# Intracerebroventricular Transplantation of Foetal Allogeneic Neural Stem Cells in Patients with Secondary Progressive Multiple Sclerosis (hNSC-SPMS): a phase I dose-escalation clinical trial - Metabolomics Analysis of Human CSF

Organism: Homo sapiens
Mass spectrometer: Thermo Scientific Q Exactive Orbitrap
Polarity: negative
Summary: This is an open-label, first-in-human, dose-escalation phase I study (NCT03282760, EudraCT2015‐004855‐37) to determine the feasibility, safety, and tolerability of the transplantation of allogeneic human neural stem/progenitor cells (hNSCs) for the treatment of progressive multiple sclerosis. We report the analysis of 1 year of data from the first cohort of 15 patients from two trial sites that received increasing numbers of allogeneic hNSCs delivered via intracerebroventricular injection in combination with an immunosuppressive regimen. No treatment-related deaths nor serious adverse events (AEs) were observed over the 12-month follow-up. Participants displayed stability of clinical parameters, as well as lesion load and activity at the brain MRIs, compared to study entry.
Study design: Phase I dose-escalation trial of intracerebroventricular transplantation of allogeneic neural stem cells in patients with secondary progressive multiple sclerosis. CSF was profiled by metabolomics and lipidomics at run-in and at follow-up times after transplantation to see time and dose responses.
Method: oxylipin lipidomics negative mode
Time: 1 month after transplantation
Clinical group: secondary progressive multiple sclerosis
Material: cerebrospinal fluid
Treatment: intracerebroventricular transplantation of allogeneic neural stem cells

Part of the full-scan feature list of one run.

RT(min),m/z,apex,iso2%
4.34,437.025,3.6e4,-
4.34,527.075,2.4e4,-
4.35,279.164,4.4e4,-
4.35,312.497,3.8e4,-
4.35,374.327,3.5e4,-
4.35,472.340,2.5e4,-
4.36,409.273,1.2e5,37
4.36,321.175,2.2e4,-
4.36,521.083,2.1e5,29
4.36,585.099,1.0e5,32
4.36,575.070,7.8e4,57
4.36,373.185,6.4e4,-
4.36,315.058,4.0e4,-
4.36,367.014,3.7e4,-
4.36,291.161,3.3e4,-
4.36,302.023,2.9e4,-
4.36,629.126,2.5e4,-
4.37,449.061,4.1e4,-
4.37,377.162,2.6e4,-
4.38,407.257,1.3e5,-
4.38,448.065,6.3e4,-
4.38,409.254,4.5e4,-
4.39,435.082,2.0e5,-
4.39,108.044,5.2e4,-
4.39,147.029,2.2e5,-
4.39,224.032,2.0e5,-
4.39,165.815,1.9e5,-
4.39,632.036,1.7e5,-
4.39,422.190,1.6e5,-
4.39,166.810,1.2e5,-
4.39,378.276,8.2e4,-
4.40,137.026,2.9e5,-
4.40,427.068,2.3e5,-
4.40,301.005,2.0e5,-
4.40,477.129,1.9e5,-
4.40,165.494,1.5e5,-
4.40,169.016,1.3e5,-
4.40,132.974,8.4e4,-
4.40,212.045,8.2e4,-
4.40,323.168,6.8e4,-
4.40,586.987,6.0e4,-
4.40,216.124,5.7e4,-
4.40,166.263,3.4e5,-
4.40,357.014,3.1e5,21
4.40,376.042,2.7e5,-
4.40,153.002,2.5e5,-
4.40,179.019,1.8e5,-
4.40,409.022,1.6e5,-
4.40,152.967,1.4e5,-
4.40,358.993,1.1e5,-
4.40,134.992,9.8e4,-
4.40,532.020,9.8e4,-
4.40,164.587,9.5e4,-
4.40,151.987,9.0e4,-
4.40,159.102,9.0e4,-
4.40,233.015,6.7e4,-
4.40,456.073,6.1e4,-
4.40,491.144,5.9e4,-
4.40,134.035,5.7e4,-
4.40,411.019,5.4e4,-
4.41,133.985,2.5e5,-
4.41,168.019,1.9e5,-
4.41,193.035,1.4e5,-
4.41,487.022,1.4e5,-
4.41,233.028,1.2e5,-
4.41,136.972,1.1e5,-
4.41,227.165,7.2e4,-
4.41,455.072,1.1e5,-
4.41,633.037,9.6e4,-
4.42,449.255,1.3e5,-
4.42,380.159,7.7e4,-
4.42,499.072,7.5e4,-
4.42,532.987,7.2e4,-
4.42,530.987,4.3e4,-
4.42,221.154,2.2e5,-
4.42,655.159,9.4e4,-
4.42,241.181,8.3e4,-
4.42,411.158,7.3e4,-
4.42,123.055,6.5e4,-
4.42,485.020,3.7e4,-
4.42,533.021,3.3e4,-
4.43,327.254,3.2e5,-
4.43,279.164,2.4e5,-
4.43,250.145,1.6e5,-
4.43,446.086,7.0e4,-
4.43,497.093,6.1e4,-
4.43,145.086,5.8e4,-
4.43,151.050,6.2e4,-
4.43,183.011,5.2e4,-
4.43,167.081,4.6e4,-
4.43,164.082,4.4e4,-
4.43,138.055,3.8e4,-
4.43,157.097,3.8e4,-
4.43,283.192,2.7e4,-
4.44,353.201,2.6e5,-
4.44,149.199,2.2e5,-
4.44,299.259,4.6e4,-
4.44,524.062,4.2e4,-
4.44,226.024,4.1e4,-
4.44,501.069,2.8e4,-
